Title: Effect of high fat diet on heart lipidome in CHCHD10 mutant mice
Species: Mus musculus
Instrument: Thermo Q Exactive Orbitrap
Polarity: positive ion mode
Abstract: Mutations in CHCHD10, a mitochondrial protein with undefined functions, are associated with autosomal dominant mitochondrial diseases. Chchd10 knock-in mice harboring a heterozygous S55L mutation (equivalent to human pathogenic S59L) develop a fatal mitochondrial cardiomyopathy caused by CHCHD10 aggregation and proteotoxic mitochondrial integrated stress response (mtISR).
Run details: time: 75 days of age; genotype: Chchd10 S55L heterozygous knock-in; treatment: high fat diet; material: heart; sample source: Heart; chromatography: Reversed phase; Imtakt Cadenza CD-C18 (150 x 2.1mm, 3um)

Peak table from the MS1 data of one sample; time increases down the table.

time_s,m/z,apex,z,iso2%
785,956.477,3.6e5,1,18
786,869.372,1.1e6,1,16
786,914.430,8.6e5,1,21
786,891.354,7.5e5,1,16
786,970.493,7.4e5,1,28
786,838.559,6.0e5,1,-
786,907.328,5.0e5,1,25
786,886.399,4.7e5,1,17
786,843.514,4.1e5,1,17
786,876.559,2.9e5,1,-
789,927.535,4.9e5,1,-
789,702.506,4.3e5,1,12
789,949.517,2.6e5,1,19
792,312.326,1.3e6,1,3
794,621.427,4.3e5,1,8
794,599.445,3.3e5,1,-
794,1169.715,3.2e5,1,26
795,754.537,1.1e6,1,15
796,595.411,5.1e5,1,8
796,826.535,4.5e5,1,-
797,573.429,3.0e5,1,-
799,1153.720,8.9e5,1,22
800,1175.702,4.7e5,1,25
804,786.506,8.7e5,1,14
810,826.594,4.0e5,1,20
812,800.519,7.3e5,1,-
816,452.518,7.1e5,1,6
817,628.613,6.5e5,1,11
817,1179.735,4.8e5,1,38
819,876.550,3.1e6,1,-
819,884.541,1.3e6,1,23
819,608.464,1.2e6,1,-
819,802.534,1.1e6,1,-
819,892.524,7.4e5,1,-
819,961.528,6.0e5,1,17
819,819.513,4.2e5,1,15
819,814.559,4.2e5,1,-
822,907.526,3.1e5,1,-
824,326.341,3.0e5,1,-
824,928.502,2.7e5,1,-
826,314.287,5.4e5,1,7
827,623.503,1.1e6,1,12
827,771.516,5.2e5,1,-
828,788.542,1.8e6,1,-
828,900.558,1.5e6,1,32
828,599.503,1.4e6,1,11
828,793.498,1.1e6,1,-
828,905.514,1.1e6,1,-
828,883.531,5.3e5,-,-
828,927.496,4.2e5,-,-
829,642.629,5.0e5,1,13
829,815.479,4.7e5,1,-
830,880.583,2.5e6,1,18
830,836.521,8.2e5,1,18
832,675.543,3.4e6,1,10
832,697.524,4.7e5,1,14
834,678.506,9.6e5,1,11
836,826.534,9.8e5,1,-
836,931.530,2.6e5,1,20
838,926.575,4.0e5,1,18
838,614.597,3.2e5,1,-
841,790.558,2.9e6,1,13
841,795.513,2.7e6,1,14
841,773.531,1.6e6,1,15
841,817.495,1.0e6,1,-
841,811.483,4.5e5,1,16
841,755.519,3.0e5,1,19
843,339.289,1.7e6,1,2
843,337.273,1.5e6,1,3
843,762.506,5.7e5,1,18
845,850.592,2.8e5,1,-
845,494.565,2.6e5,1,-
849,808.511,2.2e6,1,20
849,800.579,4.9e5,-,-
849,728.522,4.8e5,1,-
849,850.250,4.5e5,1,65
850,723.538,2.7e6,1,-
850,922.543,4.4e5,-,-
850,704.568,2.8e5,-,-
851,776.518,7.5e5,1,-
851,954.505,7.2e5,-,-
851,739.515,6.3e5,-,-
851,875.609,3.2e5,-,-
853,853.051,3.7e6,-,-
853,915.525,8.7e5,-,-
853,434.761,5.9e5,-,-
854,938.529,3.4e6,-,-
854,914.521,9.0e5,-,-
854,892.030,6.1e5,2,-
854,826.592,5.8e5,-,-
856,920.537,3.2e6,1,-
856,953.502,1.4e6,-,-
856,910.506,1.2e6,1,-
856,874.604,9.7e5,-,-
856,849.542,8.5e5,2,-
856,388.341,7.6e5,-,-
856,989.536,7.1e5,-,-
856,768.553,6.5e5,-,-
856,972.507,4.9e5,-,-
857,834.526,2.5e6,1,-
857,950.523,8.5e5,-,-
857,841.553,8.4e5,2,-
858,888.622,1.2e6,1,-
858,939.531,1.1e6,-,-
858,854.052,1.1e6,-,-
858,705.552,1.1e6,-,-
858,985.674,9.8e5,1,-
858,932.494,6.1e5,-,-
858,988.527,4.2e5,-,-
858,1039.482,4.0e5,1,-
859,856.508,4.7e5,-,-
859,955.509,4.0e5,-,-
859,435.263,3.2e5,-,-
860,704.520,1.3e6,-,-
860,861.539,1.0e6,-,-
860,736.492,7.7e5,1,-
861,795.513,5.1e5,1,-
861,792.553,3.1e5,-,-
861,788.557,2.7e5,-,-
862,774.565,5.0e5,1,-
862,774.532,2.9e5,-,-
865,881.512,5.5e6,1,17
865,859.530,4.4e6,1,-
865,903.494,1.4e6,1,29
865,802.534,1.2e6,1,-
865,897.484,9.7e5,1,24
865,818.507,4.1e5,-,-
865,338.341,2.9e5,-,-
866,919.466,2.9e5,-,-
868,738.506,6.1e5,1,-
868,623.502,2.6e5,1,-
868,817.495,2.6e5,-,-
870,812.520,3.6e6,1,-
870,783.566,6.6e5,1,-
871,834.500,6.7e5,1,-
871,945.485,3.5e5,1,-
871,802.593,3.0e5,-,-
872,930.604,3.6e5,1,-
872,739.374,2.6e5,1,-
873,885.547,4.4e6,1,16
874,762.506,3.8e6,1,15
874,929.510,1.8e6,1,20
874,826.534,1.2e6,1,-
874,923.499,1.1e6,1,21
874,784.486,8.6e5,1,-
874,906.599,4.3e5,1,-
874,770.511,4.3e5,1,21
874,840.574,3.5e5,1,-
874,842.507,3.3e5,1,-
875,762.541,6.1e5,1,-
875,1014.489,3.0e5,-,-
877,752.519,2.1e6,1,-
877,768.493,4.7e5,1,-
878,880.583,3.2e6,1,22
878,834.600,3.3e5,-,-
880,838.537,2.8e5,1,-
883,429.372,3.9e6,1,6
887,857.516,2.3e6,1,-
887,879.494,7.7e5,-,-
887,873.483,4.0e5,-,-
889,575.502,3.7e6,1,10
889,704.521,3.5e6,1,10
889,835.529,1.8e6,1,-
889,814.533,8.4e5,1,-
889,816.545,3.0e5,-,-
890,784.512,9.6e5,1,-
890,613.271,3.6e5,-,-
890,738.646,3.6e5,-,-
891,686.181,7.3e5,-,-
891,948.504,6.0e5,-,-
892,890.521,8.3e5,-,-
892,850.607,7.4e5,1,-
892,863.509,2.8e5,-,-
893,914.531,2.4e6,1,-
893,864.618,1.1e6,-,-
893,817.560,9.9e5,2,-
893,788.558,8.8e5,1,-
893,965.540,5.3e5,-,-
893,837.541,5.3e5,-,-
893,422.761,4.8e5,-,-
893,825.538,4.7e5,2,-
893,926.527,4.1e5,-,-
893,928.592,3.5e5,-,-
894,896.535,2.2e6,1,20
894,810.528,1.8e6,1,-
894,949.503,4.1e5,-,-
894,832.507,4.0e5,-,-
894,687.183,3.2e5,-,-
896,829.052,2.5e6,1,-
896,886.506,8.9e5,1,57
896,891.526,5.3e5,-,-
896,964.522,5.0e5,-,-
896,1015.635,3.9e5,-,-
896,908.489,3.4e5,-,-
897,913.526,4.7e6,-,-
897,806.690,9.9e5,-,-
897,961.673,6.8e5,1,-
897,899.498,3.9e5,-,-
897,549.487,3.2e5,-,-
897,916.534,2.8e5,-,-
898,878.573,4.6e6,1,-
898,601.518,4.3e6,1,13
898,861.545,2.1e6,1,25
898,1015.484,4.0e5,-,-
899,883.530,2.7e6,1,-
899,865.626,8.1e5,1,-
899,841.555,6.4e5,-,-
899,905.508,4.9e5,-,-
899,727.574,2.6e5,-,-
900,900.508,3.2e5,-,-
901,818.566,4.3e6,1,15
901,802.593,3.1e5,-,-
901,712.489,2.7e5,-,-
903,842.061,3.1e5,-,-
904,764.557,2.6e6,1,16
904,754.535,3.5e5,1,-
904,752.517,3.1e5,-,-
905,826.476,3.2e6,1,19
905,802.535,3.1e6,1,-
905,870.538,1.6e6,1,-
905,818.509,9.5e5,-,-
905,939.541,6.6e5,1,-
905,840.548,3.6e5,-,-
905,889.642,3.3e5,1,-
905,894.454,3.0e5,1,-
906,778.535,3.0e6,1,-
906,832.485,2.5e6,1,-
906,599.502,8.4e5,1,-
906,647.502,7.4e5,1,-
906,627.215,6.6e5,-,-
906,628.212,4.4e5,1,-
906,848.457,4.2e5,1,-
906,483.460,4.2e5,-,-
906,844.439,2.5e5,1,-
907,721.585,1.8e6,1,13
907,464.446,1.6e6,-,-
907,465.450,8.4e5,1,-
907,786.597,3.2e5,-,-
907,520.412,3.2e5,-,-
907,692.521,3.1e5,1,-
908,792.516,1.6e6,1,60
908,482.456,6.8e5,-,-
908,819.513,4.4e5,-,-
910,711.540,3.7e6,1,10
910,626.214,1.0e6,-,-
910,504.438,9.6e5,1,9
910,366.372,8.8e5,1,-
910,727.513,6.8e5,1,19
910,917.461,4.6e5,1,-
910,743.566,4.6e5,1,-
910,834.491,3.3e5,1,40
910,900.469,2.9e5,-,-
911,760.515,5.2e5,1,-
911,814.496,3.9e5,1,-
911,796.516,2.6e5,1,-
912,834.526,5.3e5,-,-
914,447.346,2.8e5,-,-
915,790.570,1.0e6,1,-
915,760.483,5.3e5,1,-
915,850.593,4.9e5,-,-
917,738.506,2.5e6,1,-
917,1087.683,4.0e5,-,-
917,824.575,3.4e5,-,-
918,782.627,2.8e6,-,-
918,905.504,8.6e5,1,-
918,810.601,8.5e5,-,-
918,863.510,5.2e5,1,-
918,836.550,4.0e5,-,-
918,859.595,3.0e5,-,-
918,842.623,2.7e5,-,-
919,889.527,4.0e6,1,19
919,866.522,7.8e5,-,-
919,786.528,6.2e5,1,-
919,410.761,5.2e5,2,-
920,814.573,5.6e6,1,20
920,805.050,2.8e6,1,-
920,872.535,2.2e6,1,-
920,640.586,6.6e5,-,-
920,941.536,5.1e5,-,-
920,924.505,4.7e5,-,-
920,934.505,4.3e5,-,-
920,827.605,4.3e5,-,-
921,793.558,1.2e6,2,-
921,937.677,8.7e5,1,-
921,1195.328,7.7e5,2,-
921,841.624,7.4e5,-,-
921,801.538,6.7e5,2,-
921,862.507,6.2e5,-,-
921,902.525,4.7e5,-,-
921,738.540,4.1e5,1,-
921,740.515,4.0e5,-,-
922,328.303,1.2e6,-,-
922,846.599,7.9e5,-,-
922,1184.339,6.0e5,2,-
922,867.521,5.5e5,-,-
922,991.635,4.7e5,-,-
922,884.494,4.4e5,-,-
924,822.527,3.2e6,1,-
924,782.665,2.3e6,-,-
924,569.541,1.1e6,-,-
924,826.597,7.8e5,-,-
924,782.707,7.1e5,-,-
924,875.634,4.1e5,-,-
924,940.522,3.7e5,-,-
925,874.538,1.2e6,1,-
925,868.531,1.0e6,1,-
925,782.729,4.6e5,-,-
925,718.539,3.7e5,-,-
926,862.552,7.5e5,1,-
926,879.579,5.9e5,-,-
927,762.507,2.0e6,1,-
927,840.622,1.2e6,-,-
927,883.529,5.8e5,1,-
927,851.551,5.5e5,-,-
927,329.306,2.9e5,-,-
928,861.544,6.5e5,-,-
928,688.489,4.1e5,1,-
928,760.562,3.8e5,-,-
928,888.510,2.6e5,-,-
928,864.512,2.6e5,-,-
929,715.575,8.4e5,1,-
929,724.630,4.1e5,-,-
929,533.402,3.5e5,-,-
931,871.545,2.7e5,-,-
932,882.599,5.5e6,1,21
932,747.516,4.5e6,1,13
932,785.468,1.2e6,1,14
933,791.479,1.4e6,1,15
933,1046.659,4.4e5,1,30
933,876.456,3.4e5,-,-
933,807.456,3.2e5,-,-
934,904.586,1.3e6,1,-
934,720.496,1.2e6,1,14
934,627.534,7.6e5,1,-
934,618.511,7.4e5,-,-
934,909.545,6.7e5,1,20
934,575.444,5.8e5,1,-
934,468.513,2.7e5,-,-
935,553.389,2.2e6,1,7
935,1197.746,1.3e6,1,-
935,741.554,1.2e6,1,9
935,632.528,1.0e6,1,12
935,1167.703,8.8e5,1,38
935,887.560,4.4e5,1,-
935,742.476,3.5e5,1,-
935,1189.687,2.7e5,1,-
936,601.518,1.9e6,1,12
936,589.460,3.9e5,-,-
938,576.467,1.6e6,1,-
938,796.574,7.5e5,1,-
938,569.363,7.0e5,1,-
938,592.460,5.7e5,-,-
938,569.384,5.1e5,1,-
938,750.504,4.1e5,1,-
938,971.577,2.8e5,1,-
938,619.515,2.7e5,-,-
939,890.574,1.1e6,1,-
939,795.513,1.1e6,1,-
939,613.519,1.0e6,1,9
939,564.429,1.0e6,1,-
939,895.530,7.9e5,1,17
939,773.532,4.5e5,1,-
939,585.358,2.7e5,1,-
940,788.558,2.8e6,1,63
940,710.592,4.6e5,-,-
940,838.572,3.3e5,-,-
941,890.654,5.7e5,1,19
941,836.515,4.6e5,1,-
942,816.588,4.2e6,1,16
942,814.537,2.1e6,1,-
942,728.603,8.9e5,1,13
942,548.540,4.9e5,1,-
944,794.567,5.4e6,1,-
944,429.372,8.3e5,1,-
944,1163.740,7.2e5,1,29
944,810.532,4.2e5,1,-
944,822.598,3.8e5,-,-
945,802.477,1.8e6,1,19
945,714.507,1.4e6,1,11
945,731.542,6.5e5,1,-
945,821.585,3.2e5,-,-
945,736.488,3.0e5,1,-
946,754.550,1.8e6,-,-
946,740.558,1.5e6,-,-
946,808.486,9.7e5,1,-
946,623.502,3.7e5,1,-
947,880.581,1.1e6,1,-
947,793.508,9.2e5,-,-
947,794.511,7.5e5,-,-
947,826.595,6.9e5,1,-
947,815.486,3.4e5,1,-
948,750.563,5.0e5,1,-
948,786.602,2.9e5,-,-
949,797.528,2.1e6,1,60
949,792.574,2.0e6,1,-
949,892.569,9.1e5,1,-
949,819.511,3.5e5,-,-
949,890.635,3.2e5,-,-
951,758.560,3.7e6,1,-
951,339.289,2.9e6,1,4
